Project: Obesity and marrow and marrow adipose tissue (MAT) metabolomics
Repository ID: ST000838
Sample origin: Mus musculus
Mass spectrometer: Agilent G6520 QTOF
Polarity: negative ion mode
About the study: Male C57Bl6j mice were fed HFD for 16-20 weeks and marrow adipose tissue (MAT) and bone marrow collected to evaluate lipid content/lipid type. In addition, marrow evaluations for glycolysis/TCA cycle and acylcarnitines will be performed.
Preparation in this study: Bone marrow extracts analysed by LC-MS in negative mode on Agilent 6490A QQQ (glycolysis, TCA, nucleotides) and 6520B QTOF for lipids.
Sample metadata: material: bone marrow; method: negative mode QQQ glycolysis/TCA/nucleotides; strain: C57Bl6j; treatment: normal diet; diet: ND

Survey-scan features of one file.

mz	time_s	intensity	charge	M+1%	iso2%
616.741	608	1.7e3	-	-	-
720.714	608	1.6e3	-	-	-
427.022	608	1.1e3	-	-	-
778.703	608	1.0e3	-	-	-
288.900	609	2.6e3	-	-	-
562.809	609	1.0e3	-	-	-
346.850	610	2.6e3	-	-	-
143.007	610	2.0e3	-	-	-
394.857	610	1.9e3	-	-	-
568.739	612	1.6e3	-	-	-
145.014	612	1.0e3	-	-	-
564.797	613	2.8e3	-	-	-
428.853	613	1.8e3	-	-	-
500.830	613	1.3e3	-	-	-
674.709	613	1.0e3	-	-	-
176.038	614	1.6e3	-	-	-
232.095	614	1.4e3	-	-	-
776.728	614	1.4e3	-	-	-
208.987	615	5.0e3	-	-	-
264.929	615	2.3e3	-	-	-
508.778	615	2.3e3	-	-	-
115.005	615	1.4e3	-	-	-
522.862	615	1.1e3	-	-	-
288.906	616	2.5e3	-	-	-
143.004	616	2.3e3	-	-	-
227.000	616	1.8e3	-	-	-
498.895	616	1.4e3	-	-	-
606.797	616	1.3e3	-	-	-
720.722	616	1.2e3	-	-	-
347.024	616	1.1e3	-	-	-
135.039	616	1.1e3	-	-	-
336.938	616	1.1e3	-	-	-
325.045	617	4.8e3	-	-	-
108.022	617	4.5e3	-	-	-
210.984	617	2.0e3	-	-	-
213.003	618	1.6e3	-	-	-
468.861	618	1.4e3	-	-	-
174.017	618	1.4e3	-	-	-
312.973	618	1.4e3	-	-	-
470.853	618	1.1e3	-	-	-
